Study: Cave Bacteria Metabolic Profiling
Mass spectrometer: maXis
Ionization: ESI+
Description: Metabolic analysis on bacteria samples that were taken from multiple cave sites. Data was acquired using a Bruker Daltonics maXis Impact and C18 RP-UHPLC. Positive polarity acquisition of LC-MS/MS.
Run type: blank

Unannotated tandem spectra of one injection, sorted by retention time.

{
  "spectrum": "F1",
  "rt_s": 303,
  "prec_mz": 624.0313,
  "mzs": [622.0299, 540.0041, 477.9878, 393.9700, 558.0150, 475.9903],
  "intensities": [100, 12, 5, 5, 4, 4]
}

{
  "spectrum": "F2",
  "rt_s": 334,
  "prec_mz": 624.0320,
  "mzs": [622.0294, 540.0052, 477.9887, 393.9676, 475.9939, 558.0152, 351.9591, 413.9768, 455.9865, 415.9716],
  "intensities": [100, 15, 6, 5, 5, 4, 4, 4, 3, 3]
}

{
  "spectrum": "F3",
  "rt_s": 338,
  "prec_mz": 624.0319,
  "mzs": [622.0298, 540.0045, 477.9880, 558.0159, 393.9725, 475.9917, 541.0052, 415.9713, 331.9537, 413.9752, 289.9410, 624.0322, 455.9867],
  "intensities": [100, 13, 8, 6, 5, 4, 4, 4, 4, 4, 3, 3, 3]
}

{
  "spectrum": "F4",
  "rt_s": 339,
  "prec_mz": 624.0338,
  "mzs": [622.0294, 540.0049, 558.0113, 477.9874, 455.9882, 624.0314, 393.9697, 415.9731],
  "intensities": [100, 14, 7, 6, 6, 5, 4, 3]
}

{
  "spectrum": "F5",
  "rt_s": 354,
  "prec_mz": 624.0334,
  "mzs": [622.0291, 540.0056, 477.9905, 558.0164, 475.9916, 393.9683, 415.9773, 455.9865, 331.9532],
  "intensities": [100, 15, 7, 5, 4, 4, 4, 4, 3]
}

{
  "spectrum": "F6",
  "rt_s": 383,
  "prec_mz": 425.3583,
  "mzs": [425.3604, 160.9911, 313.1365, 158.9697, 374.1789, 422.3706, 333.2927, 199.0462, 153.0560, 296.1997, 411.2394, 189.0074, 343.1996, 181.9717, 307.2272, 169.0260, 365.1634, 143.0039, 189.0921, 334.0749, 367.1908, 265.0381],
  "intensities": [100, 13, 12, 12, 11, 11, 11, 10, 10, 9, 9, 9, 9, 9, 9, 8, 8, 8, 8, 8, 8, 8]
}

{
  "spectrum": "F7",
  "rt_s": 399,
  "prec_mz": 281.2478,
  "mzs": [149.0234, 150.0271, 121.0301, 121.0987, 95.0830, 135.1136, 236.1724, 175.1481, 252.1468, 97.0677, 209.1922, 217.0969, 109.1007, 122.0282, 134.1056, 185.0979, 196.0121, 239.2494, 114.0928, 198.1300, 227.1420, 162.0191],
  "intensities": [100, 39, 14, 14, 14, 9, 9, 9, 9, 9, 8, 8, 8, 8, 8, 8, 8, 8, 8, 8, 8, 7]
}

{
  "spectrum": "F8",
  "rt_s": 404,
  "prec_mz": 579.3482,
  "mzs": [579.3493, 327.2278, 301.1376, 289.1805, 119.0840, 261.1205, 576.4194, 155.0270, 240.2712, 249.0762, 137.1416, 305.2570, 287.1223, 351.2468, 372.1089, 307.2268, 577.4554, 201.0506, 263.1545, 321.2390, 576.8871, 99.0795],
  "intensities": [100, 24, 15, 10, 10, 10, 9, 8, 8, 8, 8, 8, 8, 7, 7, 7, 7, 7, 7, 7, 7, 7]
}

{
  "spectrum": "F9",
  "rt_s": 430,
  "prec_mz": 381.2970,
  "mzs": [227.1452, 121.0641, 321.3180, 236.1024, 128.1055, 95.0863, 137.1300, 193.0293, 196.0986, 310.8017, 174.9920, 184.8941, 261.9952, 109.1032, 154.9900, 109.0679, 135.1286, 145.0136, 145.0507, 140.1374, 153.0215, 343.2179],
  "intensities": [100, 90, 81, 80, 77, 76, 76, 75, 75, 74, 70, 70, 70, 69, 69, 68, 68, 67, 67, 66, 66, 65]
}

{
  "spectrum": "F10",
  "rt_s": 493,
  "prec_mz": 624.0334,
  "mzs": [622.0286, 540.0054, 413.9756, 558.0145, 477.9879, 455.9873, 624.0303, 475.9967, 351.9584],
  "intensities": [100, 15, 6, 6, 5, 5, 5, 4, 3]
}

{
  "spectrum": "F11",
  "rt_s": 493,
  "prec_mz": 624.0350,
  "mzs": [622.0296, 540.0043, 558.0150, 475.9948, 477.9893, 393.9677, 413.9788],
  "intensities": [100, 13, 6, 5, 4, 4, 3]
}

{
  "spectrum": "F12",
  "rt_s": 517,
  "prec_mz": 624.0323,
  "mzs": [622.0295, 540.0048, 477.9870, 558.0145, 393.9699, 624.0347, 475.9956],
  "intensities": [100, 13, 7, 5, 4, 4, 4]
}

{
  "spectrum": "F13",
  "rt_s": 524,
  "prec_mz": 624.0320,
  "mzs": [622.0300, 540.0057, 558.0159, 393.9685, 477.9897, 475.9942, 455.9877],
  "intensities": [100, 14, 5, 5, 4, 4, 4]
}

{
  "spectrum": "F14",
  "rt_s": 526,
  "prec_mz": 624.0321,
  "mzs": [622.0287, 540.0059, 558.0148, 477.9884, 475.9931, 393.9708, 455.9866, 415.9708, 413.9754, 331.9520],
  "intensities": [100, 17, 6, 6, 6, 4, 4, 4, 3, 3]
}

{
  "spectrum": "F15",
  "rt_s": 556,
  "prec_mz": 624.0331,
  "mzs": [622.0292, 540.0056, 477.9880, 455.9883, 558.0161, 475.9939, 393.9694, 415.9697],
  "intensities": [100, 14, 6, 6, 6, 4, 4, 4]
}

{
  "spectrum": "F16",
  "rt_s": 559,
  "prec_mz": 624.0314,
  "mzs": [622.0298, 540.0065, 477.9908, 393.9683, 475.9936, 558.0145, 624.0323, 455.9854],
  "intensities": [100, 15, 6, 5, 5, 5, 4, 4]
}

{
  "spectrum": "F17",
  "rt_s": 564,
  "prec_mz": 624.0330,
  "mzs": [622.0295, 540.0058, 477.9875, 475.9949, 558.0157, 393.9673, 413.9799, 331.9547, 624.0341],
  "intensities": [100, 14, 9, 7, 6, 4, 4, 3, 3]
}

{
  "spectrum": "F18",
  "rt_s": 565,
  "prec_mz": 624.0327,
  "mzs": [622.0287, 540.0057, 477.9871, 558.0161, 455.9876, 393.9709, 624.0339, 475.9903],
  "intensities": [100, 13, 8, 6, 4, 3, 3, 3]
}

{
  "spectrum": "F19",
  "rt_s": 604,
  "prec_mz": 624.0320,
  "mzs": [622.0297, 540.0046, 477.9910, 558.0162, 475.9954, 289.9449, 624.0277],
  "intensities": [100, 15, 7, 6, 5, 3, 3]
}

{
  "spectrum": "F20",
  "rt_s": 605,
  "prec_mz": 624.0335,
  "mzs": [622.0288, 540.0039, 477.9905, 393.9727, 624.0330, 475.9912, 558.0175, 351.9573, 415.9708],
  "intensities": [100, 12, 9, 6, 6, 5, 5, 3, 3]
}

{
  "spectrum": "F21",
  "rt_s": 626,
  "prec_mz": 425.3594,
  "mzs": [425.3606, 365.2135, 197.1351, 343.2218, 335.2764, 280.1390, 174.9849, 189.0137, 361.2192, 370.1632, 218.0467, 106.0702, 333.3211, 123.0799, 142.9490, 275.1147, 327.1443, 296.2128, 333.2195, 184.8896, 149.1366, 156.9807],
  "intensities": [100, 24, 14, 14, 13, 13, 11, 11, 11, 11, 10, 10, 10, 10, 10, 10, 10, 10, 10, 10, 9, 9]
}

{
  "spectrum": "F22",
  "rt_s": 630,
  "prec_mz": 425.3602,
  "mzs": [425.3605, 324.3270, 365.1400, 267.1063, 266.1067, 306.1129, 371.1585, 181.0449, 137.0950, 296.3499, 330.9232, 338.1801, 233.1154, 98.9569, 346.2254, 113.9668, 197.1547, 393.2010, 149.0178, 185.0087, 186.9496, 189.0044],
  "intensities": [100, 15, 13, 12, 9, 9, 9, 9, 8, 8, 8, 8, 8, 8, 8, 8, 8, 8, 8, 8, 7, 7]
}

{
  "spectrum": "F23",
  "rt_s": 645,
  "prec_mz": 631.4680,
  "mzs": [327.2288, 328.2334, 329.2388, 325.2137, 304.2583, 108.9701, 587.2979, 307.1763, 321.2393, 322.2432, 351.2491, 303.1151, 302.2415, 265.1831, 136.9273, 313.2084, 147.0900, 293.1724, 306.2466, 225.1271, 279.1019, 301.1401],
  "intensities": [100, 24, 10, 9, 8, 7, 7, 7, 7, 7, 7, 7, 6, 6, 6, 6, 6, 6, 6, 6, 6, 6]
}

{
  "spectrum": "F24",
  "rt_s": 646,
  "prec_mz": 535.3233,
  "mzs": [535.3226, 327.2269, 371.8323, 260.1447, 174.0867, 289.2477, 277.1758, 348.2919, 351.2436, 315.2392, 336.7993, 448.3254, 167.0262, 190.1016, 269.2838, 349.1456, 533.4244, 303.2259, 309.2330, 177.1291, 204.0916, 264.2678],
  "intensities": [100, 15, 13, 12, 10, 10, 10, 10, 10, 10, 10, 10, 9, 9, 9, 9, 9, 9, 9, 8, 8, 8]
}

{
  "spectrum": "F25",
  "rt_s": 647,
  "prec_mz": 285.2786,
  "mzs": [121.1009, 145.1013, 185.1299, 229.1548, 107.0864, 171.1163, 173.1316, 283.2082, 159.1186, 227.1433, 217.1582, 119.0862, 157.1016, 135.1178, 201.1631, 175.1489, 95.0847, 131.0847, 183.1148, 133.0997, 156.0919, 226.1704],
  "intensities": [100, 88, 71, 69, 68, 66, 64, 61, 60, 60, 58, 58, 54, 53, 53, 52, 50, 49, 47, 43, 43, 43]
}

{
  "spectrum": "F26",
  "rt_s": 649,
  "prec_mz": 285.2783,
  "mzs": [161.0936, 95.0847, 197.1350, 105.0703, 177.1289, 163.1107, 119.0844, 141.0658, 159.0809, 135.0838, 158.1073, 109.1002, 171.1132, 201.1261, 142.0770, 133.0999, 157.1022, 155.0828, 199.1120, 199.1478, 107.0834, 145.1042],
  "intensities": [100, 91, 69, 67, 66, 64, 63, 63, 63, 62, 62, 59, 59, 59, 57, 56, 55, 53, 52, 51, 47, 47]
}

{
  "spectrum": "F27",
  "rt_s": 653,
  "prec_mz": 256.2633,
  "mzs": [256.2627, 145.0672, 186.1872, 157.9735, 145.1414, 135.1145, 212.1174, 119.0895, 240.1478, 102.1137, 145.0063, 144.1383, 171.1150, 193.9967, 99.0458, 116.9634, 118.9655, 120.9633, 137.0995, 189.9976, 128.0580, 167.1444],
  "intensities": [100, 11, 10, 9, 7, 7, 7, 6, 6, 6, 6, 6, 6, 6, 6, 6, 6, 6, 5, 5, 5, 5]
}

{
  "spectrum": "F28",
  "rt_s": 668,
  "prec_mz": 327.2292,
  "mzs": [327.2284, 325.2140, 144.1421, 285.2657, 153.1269, 286.2842, 138.1325, 131.0944, 152.1446, 215.9034, 216.8712, 285.2925, 235.0920, 253.9083, 271.2477, 149.1317, 117.9932, 192.8755, 251.9231, 294.2420, 229.1142, 308.0806],
  "intensities": [100, 33, 12, 12, 11, 11, 11, 11, 11, 11, 10, 10, 10, 10, 10, 10, 9, 9, 9, 9, 9, 8]
}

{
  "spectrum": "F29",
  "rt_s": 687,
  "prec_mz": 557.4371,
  "mzs": [557.4411, 479.8293, 140.9763, 547.7130, 244.8437, 163.9681, 246.8945, 239.1787, 363.1906, 371.1663, 212.8855, 218.9284, 157.0830, 391.3154, 544.9903, 184.8883, 415.2798, 381.3606, 255.0534, 459.1782, 352.2469, 364.9276],
  "intensities": [100, 19, 18, 17, 17, 16, 16, 15, 14, 14, 14, 14, 13, 13, 13, 13, 13, 13, 12, 12, 11, 11]
}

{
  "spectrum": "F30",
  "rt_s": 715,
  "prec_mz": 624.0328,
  "mzs": [622.0293, 540.0063, 477.9863, 393.9705, 558.0182, 455.9885, 475.9942],
  "intensities": [100, 11, 4, 4, 4, 4, 3]
}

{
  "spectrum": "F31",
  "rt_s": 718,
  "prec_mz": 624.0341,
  "mzs": [622.0284, 540.0064, 558.0166, 624.0347, 477.9901, 331.9524, 475.9932, 455.9883, 393.9696],
  "intensities": [100, 16, 7, 6, 5, 3, 3, 3, 3]
}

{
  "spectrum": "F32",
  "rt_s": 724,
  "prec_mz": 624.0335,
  "mzs": [622.0299, 540.0054, 477.9874, 558.0149, 475.9971, 541.0071, 393.9720, 413.9747],
  "intensities": [100, 14, 7, 6, 4, 4, 4, 4]
}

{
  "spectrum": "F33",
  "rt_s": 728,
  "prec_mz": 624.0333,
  "mzs": [622.0294, 540.0036, 477.9896, 558.0160, 475.9888, 413.9757, 415.9678, 393.9708, 624.0325, 455.9855],
  "intensities": [100, 16, 7, 7, 6, 5, 5, 4, 4, 3]
}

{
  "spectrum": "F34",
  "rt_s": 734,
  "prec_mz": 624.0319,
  "mzs": [622.0294, 540.0044, 558.0153, 477.9920, 475.9940, 413.9753, 393.9681],
  "intensities": [100, 11, 7, 7, 5, 4, 3]
}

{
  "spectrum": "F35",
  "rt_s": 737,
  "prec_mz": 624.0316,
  "mzs": [622.0298, 540.0048, 477.9866, 558.0147, 455.9857, 475.9927],
  "intensities": [100, 15, 7, 5, 4, 3]
}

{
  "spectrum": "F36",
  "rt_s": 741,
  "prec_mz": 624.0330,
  "mzs": [622.0292, 540.0076, 477.9892, 558.0193, 331.9532],
  "intensities": [100, 13, 8, 6, 3]
}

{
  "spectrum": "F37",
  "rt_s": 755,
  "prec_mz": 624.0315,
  "mzs": [622.0287, 540.0047, 558.0158, 477.9893, 624.0344, 331.9513, 393.9709, 475.9945],
  "intensities": [100, 13, 5, 5, 3, 3, 3, 3]
}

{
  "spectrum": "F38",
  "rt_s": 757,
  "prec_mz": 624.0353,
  "mzs": [622.0298, 540.0062, 477.9907, 455.9856, 558.0154, 475.9939, 624.0375, 622.1125],
  "intensities": [100, 17, 7, 5, 5, 4, 4, 3]
}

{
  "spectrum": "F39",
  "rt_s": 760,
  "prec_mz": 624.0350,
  "mzs": [622.0287, 540.0070, 477.9885, 558.0138, 475.9933, 393.9713, 624.0320],
  "intensities": [100, 15, 7, 6, 5, 5, 3]
}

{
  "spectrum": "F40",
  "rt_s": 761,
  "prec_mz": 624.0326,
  "mzs": [622.0294, 540.0048, 477.9861, 558.0150, 455.9858, 393.9742, 351.9601, 475.9933],
  "intensities": [100, 13, 5, 4, 4, 4, 3, 3]
}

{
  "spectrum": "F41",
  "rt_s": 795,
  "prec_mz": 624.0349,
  "mzs": [622.0280, 540.0041, 558.0139, 477.9893, 415.9738, 455.9888, 475.9946, 393.9700],
  "intensities": [100, 14, 6, 5, 5, 4, 4, 4]
}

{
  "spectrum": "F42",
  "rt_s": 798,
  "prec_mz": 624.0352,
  "mzs": [622.0292, 540.0053, 477.9900, 558.0151, 393.9709, 475.9915, 413.9789, 541.0046, 455.9859, 415.9740],
  "intensities": [100, 12, 7, 6, 5, 4, 3, 3, 3, 3]
}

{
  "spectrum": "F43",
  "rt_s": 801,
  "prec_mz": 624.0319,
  "mzs": [622.0287, 540.0057, 477.9881, 558.0187, 475.9900, 455.9897, 393.9717],
  "intensities": [100, 15, 6, 6, 4, 4, 4]
}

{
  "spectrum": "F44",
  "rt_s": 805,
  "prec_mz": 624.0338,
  "mzs": [622.0301, 540.0043, 477.9879, 558.0134, 475.9928, 393.9695, 624.0335, 415.9734],
  "intensities": [100, 13, 7, 4, 4, 4, 3, 3]
}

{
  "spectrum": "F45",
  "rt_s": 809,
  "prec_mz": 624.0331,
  "mzs": [622.0292, 540.0048, 477.9870, 558.0154, 475.9915, 393.9701, 455.9880, 331.9573, 415.9672],
  "intensities": [100, 15, 7, 6, 6, 5, 3, 3, 3]
}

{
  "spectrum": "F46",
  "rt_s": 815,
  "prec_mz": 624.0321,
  "mzs": [622.0288, 540.0062, 477.9881, 558.0173, 455.9821, 624.0289, 393.9673, 475.9949],
  "intensities": [100, 12, 6, 5, 5, 4, 3, 3]
}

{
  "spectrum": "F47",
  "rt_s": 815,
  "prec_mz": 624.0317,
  "mzs": [622.0287, 540.0063, 393.9690, 558.0182, 477.9888, 475.9924, 415.9741, 455.9849],
  "intensities": [100, 20, 8, 6, 6, 5, 4, 3]
}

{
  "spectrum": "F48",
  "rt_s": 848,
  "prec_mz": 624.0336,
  "mzs": [622.0290, 540.0062, 477.9890, 393.9684, 558.0179, 624.0311, 475.9941, 413.9709, 331.9536, 541.0123],
  "intensities": [100, 16, 8, 7, 5, 5, 4, 4, 4, 4]
}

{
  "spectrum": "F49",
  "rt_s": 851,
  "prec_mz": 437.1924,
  "mzs": [437.1919, 213.0131, 237.1050, 107.9786, 379.2324, 163.0022, 239.1294, 255.1390, 331.1547, 304.1288, 246.1174, 267.1551, 259.1201, 142.9372, 150.1288, 332.1068, 295.8369, 338.7689, 325.1989, 139.0218, 297.1786, 303.1220],
  "intensities": [100, 12, 11, 11, 11, 11, 9, 9, 9, 9, 9, 9, 8, 8, 8, 8, 8, 8, 8, 7, 7, 7]
}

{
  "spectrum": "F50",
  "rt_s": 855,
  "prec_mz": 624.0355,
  "mzs": [622.0292, 540.0046, 477.9909, 624.0356, 415.9728, 558.0154, 475.9917, 393.9705, 541.0134],
  "intensities": [100, 21, 6, 5, 5, 4, 4, 4, 3]
}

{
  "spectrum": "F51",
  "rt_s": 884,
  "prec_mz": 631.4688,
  "mzs": [327.2293, 328.2307, 321.2408, 351.2507, 329.2447, 143.9417, 337.2333, 182.1242, 302.0917, 301.1425, 341.2000, 338.8308, 373.2252, 333.2831, 352.2593, 142.9442, 281.1613, 291.2968, 311.1902, 327.3062, 241.9006, 299.1898],
  "intensities": [100, 16, 15, 12, 7, 5, 5, 5, 5, 5, 5, 4, 4, 4, 4, 4, 4, 4, 4, 4, 4, 4]
}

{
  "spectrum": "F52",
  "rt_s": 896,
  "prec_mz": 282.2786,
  "mzs": [157.0980, 111.1183, 149.0216, 173.0952, 135.1168, 179.0818, 265.2481, 121.1032, 228.8942, 189.1247, 240.2688, 107.0856, 192.8686, 224.2335, 140.1161, 148.1286, 189.0345, 240.1441, 171.1152, 100.1091, 147.0808, 150.0220],
  "intensities": [100, 88, 83, 83, 74, 70, 70, 69, 69, 68, 67, 66, 65, 57, 56, 55, 55, 50, 49, 48, 48, 48]
}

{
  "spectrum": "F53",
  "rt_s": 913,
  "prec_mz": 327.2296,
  "mzs": [327.2310, 217.8842, 232.8609, 192.8720, 325.2092, 235.8887, 145.1104, 135.1125, 244.8875, 312.2367, 285.2769, 284.2976, 174.9950, 139.0736, 263.8841, 243.2354, 220.9007, 101.0761, 119.0864, 233.9024, 54.9381, 222.8726],
  "intensities": [100, 24, 23, 21, 20, 19, 18, 18, 18, 18, 17, 17, 16, 16, 16, 15, 15, 14, 14, 14, 13, 13]
}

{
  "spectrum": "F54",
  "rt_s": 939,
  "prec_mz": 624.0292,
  "mzs": [622.0284, 540.0084, 558.0162, 455.9890, 475.9948, 541.0091, 478.9852, 413.9770, 247.9331, 285.9481],
  "intensities": [100, 11, 6, 5, 5, 5, 4, 4, 3, 3]
}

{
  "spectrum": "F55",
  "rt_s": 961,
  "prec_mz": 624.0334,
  "mzs": [622.0276, 540.0058, 477.9877, 558.0145, 455.9878, 393.9727, 351.9590, 624.0308, 413.9761, 291.9349, 475.9932],
  "intensities": [100, 13, 7, 5, 5, 4, 4, 4, 3, 3, 3]
}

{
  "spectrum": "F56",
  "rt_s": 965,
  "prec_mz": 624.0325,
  "mzs": [622.0287, 540.0064, 477.9872, 558.0137, 415.9717, 475.9913, 624.0358, 351.9589, 413.9739],
  "intensities": [100, 17, 8, 5, 5, 4, 3, 3, 3]
}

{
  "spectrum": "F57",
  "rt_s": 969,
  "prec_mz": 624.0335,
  "mzs": [622.0295, 540.0067, 558.0167, 477.9866, 624.0316, 331.9514],
  "intensities": [100, 15, 8, 5, 4, 3]
}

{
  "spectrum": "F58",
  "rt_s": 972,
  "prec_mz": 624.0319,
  "mzs": [622.0299, 540.0048, 558.0189, 477.9886, 475.9949, 393.9700, 455.9893, 624.0377],
  "intensities": [100, 15, 7, 6, 5, 5, 4, 3]
}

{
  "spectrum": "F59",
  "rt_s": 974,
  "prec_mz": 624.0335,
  "mzs": [622.0291, 540.0052, 475.9953, 477.9889, 624.0394, 558.0190, 331.9561, 455.9825],
  "intensities": [100, 12, 5, 5, 4, 4, 3, 3]
}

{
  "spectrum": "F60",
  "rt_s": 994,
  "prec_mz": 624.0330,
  "mzs": [622.0294, 540.0053, 558.0193, 477.9890, 475.9929, 393.9690],
  "intensities": [100, 13, 5, 5, 3, 3]
}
